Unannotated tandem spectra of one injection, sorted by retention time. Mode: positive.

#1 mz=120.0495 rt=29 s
mz,intensity
64.9989,3
77.0007,38
78.0026,3
80.9951,3
91.0188,49
92.0222,6
93.0344,4
95.0144,21
102.0135,12
103.0204,100
104.0235,13
105.0112,12
118.0329,12
120.0497,9

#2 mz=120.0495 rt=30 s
mz,intensity
77.0007,49
78.0046,6
79.0160,4
80.9963,6
91.0189,58
92.0213,5
93.0330,5
95.0145,24
102.0142,9
103.0209,100
104.0235,15
105.0122,17
118.0341,14
120.0487,12

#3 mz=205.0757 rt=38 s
mz,intensity
91.0188,10
115.0226,23
117.0268,16
118.0339,100
119.0371,5
130.0356,17
132.0514,26
142.0371,22
143.0450,46
144.0527,35
146.0325,70
159.0655,11
170.0352,15
188.0475,8

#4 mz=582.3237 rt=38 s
mz,intensity
84.0442,10
129.0361,5
129.0726,100
130.0758,8
212.0829,3
215.1191,46
216.1221,6
240.0798,5
240.1167,20
343.2226,8
351.1570,8
368.1835,6
465.2414,7
582.3231,42

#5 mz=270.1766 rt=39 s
mz,intensity
70.0258,4
86.0601,6
98.0257,29
110.0368,10
113.0752,9
138.0991,14
141.0742,16
166.0977,14
183.1259,86
184.1292,7
211.1235,100
212.1269,8
253.1486,5
270.1765,13

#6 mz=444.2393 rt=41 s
mz,intensity
70.0258,21
86.0600,13
129.0724,7
130.0203,19
147.0490,59
169.1087,6
171.0519,8
173.1040,30
185.1418,6
213.0664,13
227.0836,15
230.0945,42
244.1114,100
245.1142,13

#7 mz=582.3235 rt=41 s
mz,intensity
70.0259,3
84.0441,9
129.0360,4
129.0725,100
130.0758,9
215.1190,46
216.1219,6
240.0799,4
240.1163,18
343.2237,7
351.1548,7
368.1827,6
465.2398,6
582.3232,34

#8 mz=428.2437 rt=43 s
mz,intensity
70.0256,14
86.0599,10
110.0389,5
129.0723,7
130.0201,21
146.0325,11
147.0490,61
155.0553,5
157.1075,16
188.0478,33
205.0763,5
227.0834,13
244.1114,100
245.1144,12

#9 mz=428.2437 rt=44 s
mz,intensity
70.0258,13
86.0600,10
110.0388,5
129.0724,9
130.0201,20
146.0325,12
147.0489,62
148.0519,5
157.1070,15
188.0478,36
205.0757,5
227.0836,15
244.1112,100
245.1144,13

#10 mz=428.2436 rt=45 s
mz,intensity
70.0256,13
86.0601,11
129.0725,9
130.0200,20
146.0325,10
147.0489,65
157.1072,15
171.0512,6
188.0476,35
205.0759,6
227.0831,14
244.1112,100
245.1139,13
260.1071,5

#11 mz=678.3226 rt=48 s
mz,intensity
171.0517,7
175.0946,12
235.0644,5
244.1113,15
300.1060,8
304.0911,8
322.1026,9
407.1956,5
417.1807,7
435.1920,6
457.1988,24
458.2016,6
474.2264,6
678.3220,100

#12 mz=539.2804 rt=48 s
mz,intensity
70.0257,17
127.0564,100
155.0548,84
171.0513,16
215.1187,62
216.1223,8
250.1007,10
268.1135,19
272.1448,11
325.1383,19
385.1988,34
386.2026,9
482.2559,23
539.2834,41

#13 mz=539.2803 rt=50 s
mz,intensity
70.0257,17
124.0561,11
127.0564,100
155.0549,85
171.0518,15
215.1187,65
250.1010,11
268.1134,18
272.1451,12
325.1388,19
385.1989,37
386.2021,10
482.2557,23
539.2831,42

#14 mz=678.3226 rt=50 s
mz,intensity
171.0516,8
175.0946,13
235.0637,9
244.1112,25
300.1056,8
304.0905,15
322.1024,16
407.1958,7
417.1811,12
435.1917,12
457.1989,26
458.2008,6
474.2249,5
678.3215,100

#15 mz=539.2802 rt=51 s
mz,intensity
70.0256,17
124.0563,20
127.0564,100
155.0549,83
171.0517,16
209.0823,17
215.1187,62
250.1015,11
268.1130,18
272.1458,11
325.1384,18
385.1991,34
482.2559,23
539.2832,43

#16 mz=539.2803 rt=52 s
mz,intensity
70.0256,20
124.0565,13
127.0564,100
155.0549,78
171.0517,16
209.0819,11
215.1186,62
250.1010,10
268.1129,18
272.1449,10
325.1385,16
385.1990,35
482.2557,23
539.2830,39

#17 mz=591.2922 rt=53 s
mz,intensity
110.0386,31
157.0711,16
185.0688,28
223.1358,50
235.0739,30
251.1328,30
302.1570,14
332.1334,100
333.1365,18
361.1885,19
424.7090,29
425.2112,15
589.3079,12
591.2914,51

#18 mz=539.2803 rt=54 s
mz,intensity
70.0257,18
127.0564,100
128.0594,8
155.0549,79
171.0517,15
215.1187,63
216.1214,8
250.1013,10
268.1132,17
272.1451,11
325.1381,17
385.1993,33
482.2560,22
539.2822,40

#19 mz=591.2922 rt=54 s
mz,intensity
110.0388,35
157.0708,17
185.0687,31
223.1359,52
235.0740,32
251.1332,32
302.1571,15
332.1334,100
333.1364,20
361.1879,21
379.1996,12
424.7101,30
425.2114,16
591.2916,54

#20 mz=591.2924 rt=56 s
mz,intensity
70.0258,11
110.0386,33
157.0711,16
185.0691,30
223.1359,53
235.0743,32
251.1332,34
302.1573,17
332.1337,100
333.1371,19
361.1883,21
424.7094,28
425.2112,16
591.2910,49

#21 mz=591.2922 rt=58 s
mz,intensity
70.0256,13
110.0388,36
157.0708,18
185.0691,31
223.1357,57
235.0738,31
251.1330,34
302.1578,24
332.1334,100
333.1370,19
361.1880,20
424.7097,29
425.2112,17
591.2919,52

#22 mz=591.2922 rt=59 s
mz,intensity
70.0255,13
110.0388,33
157.0708,15
185.0686,31
223.1359,49
235.0739,33
251.1325,30
302.1575,25
332.1331,100
333.1363,17
361.1878,20
424.7088,26
425.2105,13
591.2913,45

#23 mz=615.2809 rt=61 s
mz,intensity
70.0258,6
129.0726,19
150.0312,11
181.0739,6
209.0711,9
222.1040,8
240.1160,17
247.0934,100
248.0962,14
249.0912,6
286.1255,6
351.1553,12
369.1673,19
615.2789,18

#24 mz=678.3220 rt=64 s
mz,intensity
147.0488,16
235.0644,49
244.1112,100
304.0907,84
305.0938,14
322.1020,88
323.1051,16
389.1847,28
407.1958,45
417.1809,71
418.1831,17
435.1918,64
436.1944,18
678.3211,55

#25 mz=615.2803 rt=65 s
mz,intensity
70.0256,7
129.0724,18
150.0311,11
181.0734,7
209.0711,9
222.1041,9
240.1160,18
247.0934,100
248.0962,15
249.0912,5
286.1250,6
351.1555,12
369.1671,18
615.2796,20

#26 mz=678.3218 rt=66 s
mz,intensity
147.0488,17
235.0642,51
244.1112,100
245.1143,13
304.0905,84
322.1019,93
323.1047,16
389.1845,29
407.1957,44
417.1807,67
418.1843,17
435.1920,64
436.1948,18
678.3211,55

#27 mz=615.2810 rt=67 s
mz,intensity
70.0257,6
129.0724,16
150.0311,11
181.0736,7
209.0712,9
222.1039,9
240.1160,16
247.0934,100
248.0962,15
249.0914,5
286.1252,5
351.1554,12
369.1671,18
615.2797,21

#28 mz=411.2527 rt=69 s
mz,intensity
70.0258,18
72.0418,5
86.0599,4
110.0385,5
116.0390,22
120.0502,5
127.0566,3
129.0725,6
136.0471,4
169.1081,4
171.1246,13
183.1259,8
213.1028,100
214.1059,12

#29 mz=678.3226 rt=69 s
mz,intensity
147.0488,18
235.0641,42
244.1114,100
245.1144,13
304.0909,70
322.1027,89
323.1053,15
389.1841,23
407.1953,36
417.1810,56
418.1849,14
435.1926,59
436.1954,15
678.3206,44

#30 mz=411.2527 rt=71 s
mz,intensity
70.0257,17
72.0417,5
86.0598,4
110.0386,5
116.0389,21
120.0496,3
129.0726,6
136.0470,4
169.1086,4
171.0517,3
171.1246,13
183.1262,7
213.1029,100
214.1061,13

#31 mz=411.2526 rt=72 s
mz,intensity
70.0258,17
72.0417,5
86.0599,5
110.0386,5
116.0389,22
120.0494,3
129.0724,5
136.0464,4
169.1088,4
171.1245,12
183.1258,6
197.1065,3
213.1030,100
214.1063,12

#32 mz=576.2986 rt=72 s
mz,intensity
110.0388,11
155.0634,10
217.0989,50
235.1007,18
245.1108,8
266.1089,24
314.1586,100
315.1574,19
363.1683,28
419.7118,11
428.2077,15
500.2325,9
573.3116,12
576.2944,9

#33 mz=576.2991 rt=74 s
mz,intensity
110.0387,13
155.0644,12
217.0988,59
235.1005,20
266.1085,25
314.1580,100
315.1582,20
363.1678,29
405.7144,9
419.7126,13
428.2067,14
500.2316,10
573.3123,14
576.2967,8

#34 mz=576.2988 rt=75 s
mz,intensity
110.0385,10
155.0648,10
217.0988,55
235.1009,19
266.1088,25
314.1581,100
315.1583,21
331.1500,9
363.1674,28
419.7118,12
428.2076,13
500.2325,10
573.3124,12
576.2965,8

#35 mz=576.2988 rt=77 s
mz,intensity
110.0387,10
155.0644,10
217.0988,52
218.1017,7
235.1006,20
266.1085,25
314.1582,100
315.1589,20
363.1675,28
419.7111,12
428.2073,13
500.2323,9
573.3137,13
576.2971,8

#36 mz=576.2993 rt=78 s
mz,intensity
110.0387,12
155.0647,11
217.0990,50
235.1003,20
266.1087,24
314.1581,100
315.1582,21
331.1497,9
363.1680,28
419.7111,12
428.2071,15
500.2331,8
573.3118,12
576.2944,8

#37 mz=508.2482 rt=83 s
mz,intensity
86.0600,11
110.0387,100
111.0413,7
156.0503,6
181.0839,5
209.0825,12
227.0944,50
228.0969,7
391.2001,28
392.2028,8
419.1964,16
420.1988,4
437.2081,5
508.2473,34

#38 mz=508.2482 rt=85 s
mz,intensity
86.0602,12
110.0388,100
111.0415,7
156.0504,6
181.0844,5
209.0819,11
227.0945,51
228.0977,7
391.1999,29
392.2028,7
419.1961,18
420.1997,5
437.2073,4
508.2472,35

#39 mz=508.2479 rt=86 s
mz,intensity
86.0599,15
110.0387,100
111.0413,7
156.0506,6
209.0823,12
227.0946,54
228.0973,7
245.1680,5
391.2000,29
392.2031,8
419.1961,19
420.1984,5
437.2069,5
508.2472,39

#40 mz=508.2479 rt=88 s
mz,intensity
86.0600,15
110.0387,100
111.0417,8
156.0503,6
181.0841,5
209.0816,11
227.0944,50
228.0965,7
245.1680,6
391.1999,27
392.2032,7
419.1959,17
420.1991,5
508.2472,33

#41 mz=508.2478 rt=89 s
mz,intensity
86.0600,14
110.0387,100
111.0414,7
156.0504,6
209.0823,11
227.0947,50
228.0972,7
245.1679,6
261.1066,5
391.2007,28
392.2029,8
419.1962,17
420.1994,5
508.2475,33

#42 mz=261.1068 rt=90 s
mz,intensity
70.0258,13
91.0188,10
98.0254,11
107.0162,100
113.0389,15
119.0177,14
120.0496,23
136.0467,78
147.0169,7
154.0470,44
155.0542,25
188.0843,7
197.1064,7
261.1060,7

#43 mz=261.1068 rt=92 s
mz,intensity
70.0255,17
91.0186,12
98.0255,13
107.0161,100
108.0197,6
113.0391,17
119.0181,16
120.0498,26
136.0469,76
147.0166,6
154.0472,44
155.0543,24
188.0838,7
261.1067,6

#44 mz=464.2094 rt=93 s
mz,intensity
70.0254,4
86.0236,42
110.0387,5
120.0497,39
121.0529,4
129.0726,9
136.0464,8
143.0536,39
147.0486,12
171.0517,49
172.0542,5
177.0780,26
260.1073,100
261.1085,30

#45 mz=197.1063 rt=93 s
mz,intensity
70.0255,42
72.0413,10
98.0253,18
100.0411,9
110.0383,6
111.9941,7
124.0814,49
138.0377,12
141.1103,12
153.0390,18
154.0470,100
155.0506,7
169.1083,25
197.1060,33

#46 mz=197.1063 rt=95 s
mz,intensity
70.0258,44
72.0417,12
98.0253,22
100.0415,10
124.0816,47
137.0424,7
138.0378,7
141.1100,13
153.0388,18
154.0471,100
155.0512,7
169.1085,28
180.0783,6
197.1060,29

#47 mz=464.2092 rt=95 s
mz,intensity
86.0237,37
86.0603,4
110.0389,6
120.0498,35
129.0725,10
136.0472,6
143.0536,36
147.0490,12
171.0517,46
172.0546,5
177.0781,23
178.0816,4
260.1078,100
261.1097,21

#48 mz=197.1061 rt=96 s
mz,intensity
70.0256,44
72.0415,14
98.0255,23
100.0413,9
111.9947,5
124.0815,48
137.0419,6
138.0376,7
141.1100,11
153.0391,19
154.0470,100
155.0512,6
169.1087,24
197.1064,29

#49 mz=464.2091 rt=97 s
mz,intensity
86.0236,36
86.0600,4
110.0385,6
120.0496,34
129.0726,8
136.0475,5
143.0532,36
147.0486,11
171.0517,45
172.0548,5
177.0781,21
178.0808,4
260.1077,100
261.1102,19

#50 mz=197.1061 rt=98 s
mz,intensity
70.0256,44
72.0415,9
98.0255,22
100.0417,11
111.9945,6
124.0816,50
137.0423,6
138.0367,6
141.1105,14
153.0388,20
154.0469,100
155.0514,7
169.1084,27
197.1063,30

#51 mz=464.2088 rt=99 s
mz,intensity
70.0255,4
86.0236,37
86.0597,4
110.0386,7
120.0498,36
129.0723,9
136.0467,4
143.0534,36
147.0491,11
171.0517,50
172.0548,5
177.0779,24
260.1074,100
261.1094,17

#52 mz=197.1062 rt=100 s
mz,intensity
70.0257,43
72.0415,13
98.0254,23
100.0414,9
124.0815,47
137.0418,7
138.0372,5
141.1099,13
153.0391,21
154.0470,100
155.0507,6
169.1082,25
180.0780,5
197.1061,29

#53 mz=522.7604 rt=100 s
mz,intensity
70.0256,6
127.0566,12
136.0466,10
155.0549,20
171.0517,10
187.0846,28
215.1182,7
244.1111,9
261.1068,100
262.1097,12
318.1174,9
332.1331,11
357.1661,28
369.2025,6

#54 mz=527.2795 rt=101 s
mz,intensity
70.0256,9
86.0238,6
127.0565,16
129.0724,7
143.0535,9
143.0897,9
155.0550,24
171.0515,26
187.0847,100
188.0876,12
244.1114,31
247.0930,7
357.1665,60
358.1686,12

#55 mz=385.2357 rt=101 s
mz,intensity
70.0257,51
86.0600,15
110.0388,46
127.0567,9
155.0639,16
169.1084,27
183.1256,100
184.1292,11
189.1003,26
197.1062,21
211.1234,35
229.1351,13
266.1085,15
286.1611,55

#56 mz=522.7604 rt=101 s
mz,intensity
70.0256,9
127.0565,17
136.0470,12
155.0551,29
171.0517,15
187.0850,43
215.1187,12
235.0743,9
244.1115,13
261.1070,100
262.1100,13
318.1174,11
332.1335,17
357.1663,42

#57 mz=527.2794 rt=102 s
mz,intensity
70.0256,8
86.0236,7
127.0564,14
129.0727,6
143.0533,11
143.0897,8
155.0549,23
171.0517,23
187.0847,100
188.0878,12
244.1114,29
247.0940,6
357.1660,58
358.1692,12

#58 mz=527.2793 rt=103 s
mz,intensity
70.0257,7
86.0238,5
127.0565,14
129.0725,5
143.0539,10
143.0899,8
155.0550,22
171.0516,23
187.0847,100
188.0879,12
244.1113,30
247.0937,6
357.1665,57
358.1688,12

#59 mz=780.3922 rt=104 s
mz,intensity
127.0567,19
155.0546,23
260.1074,12
268.1140,9
325.1388,8
339.1914,8
456.2406,18
493.2727,7
521.2667,27
522.2720,8
578.2906,21
626.3143,19
723.3682,8
780.3913,100

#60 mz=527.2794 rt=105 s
mz,intensity
70.0256,8
86.0236,6
127.0564,14
129.0724,6
143.0535,10
143.0898,8
155.0549,22
171.0519,23
187.0846,100
188.0877,10
244.1113,29
247.0937,5
357.1663,58
358.1695,12

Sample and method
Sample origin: Paenibacillus
Instrument: impact HD
Preparation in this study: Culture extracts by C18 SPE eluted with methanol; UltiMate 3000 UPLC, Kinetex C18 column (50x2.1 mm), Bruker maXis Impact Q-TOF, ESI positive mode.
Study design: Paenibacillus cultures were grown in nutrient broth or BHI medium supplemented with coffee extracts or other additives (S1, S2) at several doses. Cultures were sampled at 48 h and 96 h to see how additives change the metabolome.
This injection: medium: BHI; material: bacterial culture extract; treatment: coffee extract; time: 48 h
Dataset: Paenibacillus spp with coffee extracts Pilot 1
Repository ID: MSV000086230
